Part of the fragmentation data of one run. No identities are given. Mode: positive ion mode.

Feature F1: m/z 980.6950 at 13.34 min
strong (>30%): 980.6821
weak (<5%): 116.0768 173.1254 239.1313 243.1564 246.1549 281.0555 283.0475 291.2173 305.1194 313.7161 355.2264 397.7756 572.5412 702.9550 718.4036 728.9877 737.5140 829.6199 846.7861 897.1286 973.6544

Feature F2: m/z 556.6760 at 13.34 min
strong (>30%): 89.0622 97.0977 133.0879 205.1947 231.1593 277.1657 279.0793 295.1797 302.1901 302.2845 321.2682 359.1272 374.0030 418.3762 453.6586 458.3438 471.4404 512.3295 514.2792 516.1994 516.2324 516.3557

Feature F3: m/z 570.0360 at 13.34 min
strong (>30%): 133.0909 223.1538 233.1758 255.2292 265.1184 314.2043 325.3148 512.1614 552.5535 553.4736 565.0138
medium (5-30%): 59.0505 79.0568 83.0915 89.0608 209.0823 266.2938 304.0354 331.2120 439.7851 510.9843 516.7601

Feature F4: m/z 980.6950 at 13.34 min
strong (>30%): 980.6921
medium (5-30%): 785.9711
weak (<5%): 99.0840 117.0977 175.1389 223.1472 239.1368 291.1354 295.1568 390.8831 415.3211 447.2856 520.3946 580.4639 655.0423 692.9432 728.0492 728.5062 945.5920 959.6378 964.7324 973.6450

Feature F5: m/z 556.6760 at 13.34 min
strong (>30%): 89.0598 133.0848 156.1037 165.0421 285.1946 439.2709 511.0296 516.4396
medium (5-30%): 87.0465 149.1427 175.1368 220.7533 279.1002 279.1852 281.2685 282.2797 296.1348 327.1379 371.2316 455.4383 517.3356 529.3685

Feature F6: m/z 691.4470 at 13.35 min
strong (>30%): 691.4572
weak (<5%): 263.2769 283.1731 405.2272 487.2733 539.7576 576.5119 593.6039 606.4287 611.5405 650.1827 678.6553

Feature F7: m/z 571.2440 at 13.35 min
strong (>30%): 87.0427 100.1131 102.0523 133.0857 157.1244 175.1296 225.1813 227.2021 236.1393 253.0013 265.1053 279.2268 325.3059 325.3184 327.2226 372.2412 405.3354 421.0753 459.2997 472.2537 516.3149 531.4438

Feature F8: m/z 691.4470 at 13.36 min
strong (>30%): 213.1332 311.2878 463.2684 501.4024 503.7095 519.9775 536.3211 564.8455 608.4051 619.4555 621.3971 629.5529 646.4774 650.3801 650.3994 674.1583

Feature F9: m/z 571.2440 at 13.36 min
strong (>30%): 100.1123 133.0798 175.1294 212.1408 247.0593 255.2122 262.0545 295.2104 325.3107 325.3211 328.2640 405.2151 451.3957 455.3595 472.3827 485.4122 511.4622 512.2009 513.3115 543.3415 553.3869 554.5040

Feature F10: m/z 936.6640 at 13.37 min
strong (>30%): 936.6576
weak (<5%): 115.0730 117.0951 133.0947 201.1295 220.1487 252.1624 281.1732 324.2184 564.3699 594.4284 603.3126 609.3760 668.3134 674.5166 682.2131 684.6993 700.4830 728.4968 778.5685 903.1026 913.6295

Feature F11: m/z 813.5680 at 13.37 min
strong (>30%): 59.0546 117.0551 117.0612 186.1197 215.1226 215.1392 274.1677 297.1790 302.7120 407.1847 453.3635 495.3633 604.5485 662.4858 729.0174 768.4616 781.0071
medium (5-30%): 118.0991 161.1233 256.1566 404.8357 639.4794

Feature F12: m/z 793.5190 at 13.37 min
strong (>30%): 793.5273
weak (<5%): 81.0705 164.0714 193.1924 228.0893 233.1389 274.1550 308.2023 355.2166 393.1887 395.2621 407.1444 454.2790 579.2968 634.4251 635.5322 664.4789 681.0679 708.5941 751.4934 758.0264 765.4519

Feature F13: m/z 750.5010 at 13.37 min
strong (>30%): 750.5103
medium (5-30%): 117.1022
weak (<5%): 100.1140 101.0993 116.0797 129.0963 215.1648 233.1754 288.0613 289.1983 298.1880 477.0176 522.3356 525.3869 526.3896 528.4265 537.4880 549.5207 563.2834 569.4666 645.4884 723.9253

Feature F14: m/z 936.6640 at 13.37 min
strong (>30%): 936.6604
weak (<5%): 59.0485 115.0787 117.0869 117.0968 143.0939 164.0737 194.1281 206.1326 215.1413 263.1672 343.2093 349.7468 357.2706 377.3775 552.8370 563.3721 677.4497 739.4809 771.5223 835.5177 871.6226

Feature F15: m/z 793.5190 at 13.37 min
strong (>30%): 793.5253
medium (5-30%): 767.9701
weak (<5%): 151.0717 173.0854 200.1188 211.1497 295.1997 350.0908 395.0179 484.3665 517.2852 521.4156 539.0548 586.1292 596.2028 601.1221 732.5355 734.5992 751.5244 754.0646 764.0172 776.7030

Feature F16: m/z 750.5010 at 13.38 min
strong (>30%): 750.5107
weak (<5%): 100.1159 117.0902 117.9634 144.0811 175.1298 186.1322 205.1027 215.1646 227.1219 249.1924 266.1802 292.2249 352.7136 354.7653 430.2801 460.2192 536.5982 636.3782 651.6487 666.4005 737.6258

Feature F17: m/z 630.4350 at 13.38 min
strong (>30%): 89.0618 100.0819 115.0774 115.0821 144.0691 150.1341 157.1236 158.1318 159.1262 209.1621 215.1593 233.1723 350.3110 353.1966 375.2967 429.0696 432.3035 458.3380 531.3760 586.3997 589.3196 613.6387

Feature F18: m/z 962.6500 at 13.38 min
strong (>30%): 962.6428
weak (<5%): 117.0935 189.1474 231.2016 281.0467 284.2090 345.2330 389.2743 501.2343 584.9106 603.5283 612.8880 617.3526 630.9464 729.0111 729.5121 771.5270 880.9022 927.6094 944.5911 949.2834 957.4085

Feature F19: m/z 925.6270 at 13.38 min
strong (>30%): 925.6252
weak (<5%): 127.1449 168.0995 198.1205 227.2025 233.1798 254.2861 259.1970 307.2249 355.0618 507.3892 521.3126 619.5216 651.4071 666.4556 669.5331 731.5319 815.7920 856.1395 867.6177 907.6083 909.5519

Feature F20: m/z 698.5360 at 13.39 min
strong (>30%): 100.1125
medium (5-30%): 233.1733 315.2168 341.3037 402.2208 484.2218 575.9143 598.4701 636.4234
weak (<5%): 59.0492 111.0385 144.1064 185.0744 198.1169 209.1574 230.1916 454.1311 545.3742 626.3849 635.5037 681.4827 681.6187

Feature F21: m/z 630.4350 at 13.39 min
strong (>30%): 99.0819 115.0762 117.0897 157.1172 157.1296 157.1361 215.1755 501.4075 613.5045
medium (5-30%): 101.0939 177.1115 201.1072 215.1621 216.1739 221.0834 233.1682 236.1739 322.1943 325.1985 354.2183 356.1741 623.4221

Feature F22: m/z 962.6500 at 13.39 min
strong (>30%): 85.0814 120.0645 261.1619 284.2065 301.0893 307.1548 322.2243 342.9432 362.2597 544.4326 604.3013 684.3326 685.3749 728.4987 750.4854 778.0402 800.5244 880.9587 896.5789 932.6154 941.6512 944.6681

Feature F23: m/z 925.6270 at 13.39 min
strong (>30%): 925.6174
medium (5-30%): 356.2973 422.8018 800.1448
weak (<5%): 117.0893 155.1781 195.1463 221.1454 313.1689 367.2680 371.0928 409.2988 423.2912 429.0867 481.3391 515.2762 576.5038 724.5518 767.5653 833.6293 871.5156 883.9580

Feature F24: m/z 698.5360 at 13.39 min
strong (>30%): 100.1096 100.1174 698.5389
medium (5-30%): 60.0584 117.1023 121.0922 267.2329 323.6971 363.1938 377.3477 442.0924 445.2916 535.5001 555.1220 574.7037 625.4031 636.5891 652.4345 662.5102 663.5397 667.4368 689.9131

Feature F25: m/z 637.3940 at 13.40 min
strong (>30%): 115.0760 131.1102 147.0638 149.0311 194.0812 194.1541 247.1052 265.1809 306.2690 308.2643 313.1990 327.3346 375.3194 428.3072 513.2866 521.0105 553.8817 593.6064 620.5021 621.5488 624.0854 629.4050

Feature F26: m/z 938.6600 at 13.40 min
strong (>30%): 273.1927 938.6582
medium (5-30%): 117.0919 175.1321 216.1437 244.1663 314.1215 323.2685 463.3004 479.2253 481.3314 483.3423 533.3331 564.3583 640.4161 662.4780 735.6721 755.4733 802.0489 894.6426 904.6208 910.9377

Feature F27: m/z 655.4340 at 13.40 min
strong (>30%): 115.0720 118.0964 118.1040 153.0743 166.0857 170.0975 175.1382 217.1405 271.2109 357.2072 400.0522 403.2363 429.2730 446.3334 453.1638 467.3685 504.3204 606.4394 607.3783 620.3249 621.3752 643.0498

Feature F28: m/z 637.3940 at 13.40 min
strong (>30%): 157.0966 297.1814 301.2496 320.2570 327.3382 331.2427 350.2225 353.2340 355.3438 379.9303 380.2086 407.2686 454.7961 565.3525 569.3129 581.3677 591.4151 593.6271 609.3787 609.3953 613.9005 633.9527

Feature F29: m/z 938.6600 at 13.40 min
strong (>30%): 938.6503
medium (5-30%): 133.0925 186.1173 186.1286 216.1359 216.1564 238.1491 296.2077 577.4575 621.4253 715.9584 755.4781 779.5600 885.5826 896.6307
weak (<5%): 115.0750 224.1250 308.2120 447.3021 466.3145 652.6157 839.2297

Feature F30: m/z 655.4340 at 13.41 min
strong (>30%): 655.4393
medium (5-30%): 117.0973 309.1876
weak (<5%): 116.1193 157.0517 157.1244 175.1275 185.1487 275.0902 338.2334 399.2374 439.4258 467.3614 468.3729 475.1079 569.4670 571.3991 578.3658 595.8512 603.0281 611.5375 621.1303

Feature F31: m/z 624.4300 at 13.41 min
strong (>30%): 117.0957 341.2988 606.5030 624.4302
medium (5-30%): 87.0454 99.0785 157.1205 161.0993 170.1277 176.0697 326.2429 339.2512 341.2124 368.3360 369.3005 397.3060 486.2555 513.1177 545.4227 562.5062 591.3763 610.2123

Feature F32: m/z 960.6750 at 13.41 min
strong (>30%): 117.0923 175.1334 208.1410 273.2055 287.9624 288.0704 469.8247 801.5591 919.1093 960.6886
medium (5-30%): 157.1236 186.1221 192.1271 217.1201 411.2346 712.7847 729.0109 919.5955 925.5914 926.1320 926.5760 939.6204

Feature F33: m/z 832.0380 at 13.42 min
strong (>30%): 355.0688 355.0833 832.0322
medium (5-30%): 175.1310 208.0741 221.0811 221.0906 264.1840 271.8482 281.0458 281.0587 314.2436 341.0334 356.0663 371.1181 415.0383 429.1005 430.0875 504.1180 620.0445 620.4022 773.5716

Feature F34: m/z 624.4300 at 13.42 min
strong (>30%): 545.4050 624.4360
medium (5-30%): 117.0868 139.1367 142.0884 155.1793 173.1061 219.1717 266.2068 282.2371 341.3174 350.1952 358.1713 578.4578 579.3746 579.5012
weak (<5%): 87.0432 146.1112 325.2322 345.2654 368.2713 440.3098

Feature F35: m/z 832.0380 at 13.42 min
strong (>30%): 355.0671 832.0468
medium (5-30%): 178.1513 204.1491 207.0658 221.0802 236.1472 268.0016 281.0505 281.0615 295.0988 325.1034 341.0236 355.1274 356.0677 422.2230 429.0786 503.1110 558.4237 582.3569 610.5692 775.8366

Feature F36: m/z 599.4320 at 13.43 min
strong (>30%): 327.2482 327.2624
medium (5-30%): 100.1040 111.0461 111.0521 117.0933 123.1202 127.1463 129.0563 130.0619 133.0830 175.1372 177.1157 215.0794 255.2107 308.2194 314.3695 328.2578 354.3342 480.3420 555.4241 577.8358

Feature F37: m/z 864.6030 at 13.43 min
strong (>30%): 131.0743 154.0961 193.1208 227.2061 233.1813 253.0734 270.1944 280.1723 362.1868 388.2319 508.3862 580.3396 633.4480 680.4748 702.6422 727.4151 742.1467 757.3900 759.1556 823.9905 847.3925 847.6046

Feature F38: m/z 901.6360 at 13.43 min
strong (>30%): 59.0524 103.0783 245.1564 265.1661 272.1648 273.1723 275.1874 302.2056 355.2895 398.2757 448.3134 560.3783 573.4310 621.4274 679.4628 698.0956 781.5341 852.6075 871.8456 899.3440 901.6367
medium (5-30%): 637.4092

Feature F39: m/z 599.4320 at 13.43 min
strong (>30%): 327.2526
medium (5-30%): 111.0466 129.0668 133.0974 146.1140 201.1098 262.1915 328.2618 331.3279 351.1846 415.2526 581.5305 582.5651
weak (<5%): 89.0593 91.0799 262.2366 286.1616 461.1537 541.4113

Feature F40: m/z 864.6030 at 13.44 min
strong (>30%): 194.1214 221.1497 227.2081 267.1743 389.2505 559.1577 765.6848 766.5920 824.0735 840.1228 856.6102
medium (5-30%): 100.1152 117.0541 133.0897 166.0995 227.1960 243.1546 252.1575 278.1145 365.2487 527.1182 579.3973

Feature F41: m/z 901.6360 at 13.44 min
strong (>30%): 115.0767 117.0897 145.1255 175.1297 215.1092 219.1584 353.7459 467.3341 498.3455 607.4308 642.2108 679.4578 781.5090 795.5377 835.8708 851.5561 861.0508 861.5419 893.6354
medium (5-30%): 235.1573 273.1632 484.3323

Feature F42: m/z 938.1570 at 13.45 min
strong (>30%): 938.1536
medium (5-30%): 115.0742 117.0918 159.1439 186.1248 215.1464 215.1613 224.1331 233.1804 244.1725 273.1830 273.1987 302.7032 311.6988 324.2075 349.1998 389.2572 538.4960 735.4979 897.1206 897.5951 916.1437

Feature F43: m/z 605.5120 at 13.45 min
strong (>30%): 117.0987 171.0259 350.3270 588.3689
medium (5-30%): 86.0960 99.0774 171.1407 216.0928 235.2081 237.2263 293.1163 302.2057 354.1783 388.2578 424.5184 445.2679 447.4278 479.3167 528.1918 562.4449 570.5114 605.5160

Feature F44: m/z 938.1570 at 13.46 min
strong (>30%): 244.1771 938.1628
medium (5-30%): 87.0463 101.0590 175.1362 235.1495 237.1591 255.1514 331.2165 331.7323 407.3259 485.3047 543.3575 545.4362 567.2155 661.6992 764.6174 780.0485 860.7078 870.7248 894.6104 929.6220

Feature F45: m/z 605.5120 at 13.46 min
strong (>30%): 112.1126 117.0957 128.0726 133.0886 175.1446 179.1098 232.1207 248.1657 293.0766 306.2343 334.4108 390.3467 398.4837 402.0763 426.8286 427.3499 443.2362 475.3847 520.3984 524.2756 563.3777 571.4874

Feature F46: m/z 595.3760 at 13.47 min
strong (>30%): 97.0994 113.0609 152.1039 155.0715 155.1061 157.1274 184.1864 210.1467 216.1747 246.0897 262.2363 269.1787 311.0912 327.3281 328.3490 371.2395 438.0530 446.7953 473.4781 492.4335 578.4704 584.3401

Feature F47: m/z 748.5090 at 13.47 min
strong (>30%): 101.0582 145.1189 207.1474 389.2560 483.3796 532.3792 618.9162 741.4734 748.5010
medium (5-30%): 117.0864 171.1741 196.0981 207.1390 236.1425 294.2431 309.1776 311.3278 332.0356 397.2613 439.1513 698.4683 713.5813

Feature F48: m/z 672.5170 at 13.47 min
strong (>30%): 133.0887 173.1100 239.2011 311.2822 335.1232 360.2959 410.2507 445.2657 446.2967 482.1835 485.3301 491.3430 500.3705 526.3437 532.1708 545.6116 557.3954 611.3824 619.4319 632.0745 655.3465 655.4309

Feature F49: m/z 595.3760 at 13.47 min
strong (>30%): 99.0878 109.1063 147.0860 223.1473 254.2089 280.2979 283.9789 301.2053 311.3129 327.3046 328.1979 331.1377 359.2753 420.8725 475.3657 482.2749 541.4876 585.6891
medium (5-30%): 121.1012 236.1022 364.3673 577.4694

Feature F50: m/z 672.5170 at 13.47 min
strong (>30%): 117.0546 134.0884 257.2291 306.2884 322.2180 556.8801
medium (5-30%): 100.1075 123.1172 133.0870 177.1137 210.1872 356.1396 373.2760 396.3477 423.2604 460.2880 471.3380 555.8784 556.3488 561.3807 654.5363 655.3895

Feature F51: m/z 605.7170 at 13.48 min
strong (>30%): 605.7213
medium (5-30%): 97.0725 157.1069 165.1619 174.1270 203.1410 215.1390 242.2126 245.1506 249.1554 324.1906 360.0024 375.2428 385.2420 409.1380 458.5200 495.2655 561.4223 570.9386 587.4467 587.4755 588.4085

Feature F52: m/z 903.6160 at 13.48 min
strong (>30%): 903.6285
medium (5-30%): 134.9299 349.2614 515.7942 791.7314
weak (<5%): 108.0858 116.0749 157.0467 173.1132 175.1282 328.2566 389.2925 407.2930 621.3218 645.4333 680.4307 684.4677 733.6347 754.3791 821.3771 859.6161 875.0601

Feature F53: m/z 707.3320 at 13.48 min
strong (>30%): 115.0768 133.0898 158.1107 159.1000 159.1263 215.2215 270.0902 367.2788 382.2758 390.7664 405.2529 448.8132 551.3401 558.4829 563.3569 589.7283 607.3832 607.4119 609.5544 619.4800 657.4019 663.4354

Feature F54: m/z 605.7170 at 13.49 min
strong (>30%): 100.1188 117.0993 145.1186 173.1158 186.1082 215.1675 236.2089 237.2190 239.1565 297.2899 383.3268 428.3533 432.2911 443.2160 451.4395 454.2065 455.3910 495.2639 508.4072 509.4009 514.4357 521.3907

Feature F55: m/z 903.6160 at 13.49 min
strong (>30%): 903.6082
weak (<5%): 71.0814 101.0974 147.1130 179.1243 207.1292 339.3548 463.2060 503.4241 544.3320 605.5505 607.2626 631.8441 655.4029 659.1002 679.6384 683.4518 686.9526 701.3464 757.5105 795.6744 862.5507

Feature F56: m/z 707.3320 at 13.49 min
strong (>30%): 100.1179 101.0580 128.9554 133.0870 151.0811 175.1357 335.2926 395.0719 470.3637 495.2658 580.4902 587.4032 608.4347 663.4429 665.8377 666.9509
medium (5-30%): 175.1493 199.1257 364.2135 561.4095 640.4084 672.5811

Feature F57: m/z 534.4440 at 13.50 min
strong (>30%): 98.9846 100.1175
medium (5-30%): 59.0518 97.0671 100.1096 113.1346 213.0756 360.0686 498.4347
weak (<5%): 83.0816 147.0800 449.3918 493.3329

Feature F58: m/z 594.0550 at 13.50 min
strong (>30%): 124.1201 167.1105 175.1333 199.1677 215.1418 266.9956 267.2008 310.3142 310.3326 327.3405 339.3365 351.7337 389.2581 401.2745 443.9812 476.1442 521.3740 533.4857 534.8177 541.4778 548.4606 563.3669

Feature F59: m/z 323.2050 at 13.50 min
strong (>30%): 98.9827 240.1773 266.0204 282.0552 283.0423 283.0569
medium (5-30%): 69.0310 91.0484 138.0946 147.0792 147.1181 160.0319 171.0654 211.1393 212.0212 225.1467 226.1507 242.0916 252.1698 265.0294 282.0385 294.2314

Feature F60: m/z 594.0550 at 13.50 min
strong (>30%): 99.0841 108.0886 138.0545 210.1141 223.0767 278.2501 281.0505 286.2654 293.1705 297.0889 298.2297 309.3322 310.3341 327.3407 329.1979 357.0791 389.2762 401.3375 447.7689 509.1746 543.3815 552.2584

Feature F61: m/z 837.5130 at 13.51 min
strong (>30%): 837.5155
weak (<5%): 117.0969 147.1164 227.2080 233.1695 244.1673 259.1771 262.1999 355.0644 357.2305 361.0807 391.1927 420.9147 426.3900 563.2366 578.4840 598.0737 636.2860 709.4302 709.5123 757.5159 785.5142

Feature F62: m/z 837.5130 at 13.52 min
strong (>30%): 837.5078
weak (<5%): 150.0856 188.1068 204.1492 237.2179 262.1931 284.0487 285.0569 298.2512 315.1768 366.1684 433.1012 449.1965 465.3303 512.3931 539.7350 633.5858 698.5938 710.5071 758.5184 819.5594 820.5984

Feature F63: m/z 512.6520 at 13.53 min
strong (>30%): 70.0655 87.0438 89.0641 112.1191 117.0908 121.1165 133.0884 181.1225 182.0724 234.1503 240.1555 271.2402 283.2573 323.3119 327.2086 328.2215 347.2585 369.2350 407.4028 471.4031 495.4893 503.2852

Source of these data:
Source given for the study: cover crops
Preparation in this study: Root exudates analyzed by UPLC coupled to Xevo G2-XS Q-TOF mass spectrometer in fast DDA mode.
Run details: material: root exudate
Data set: CoverCrop RootExudates LCMS/MS DDA
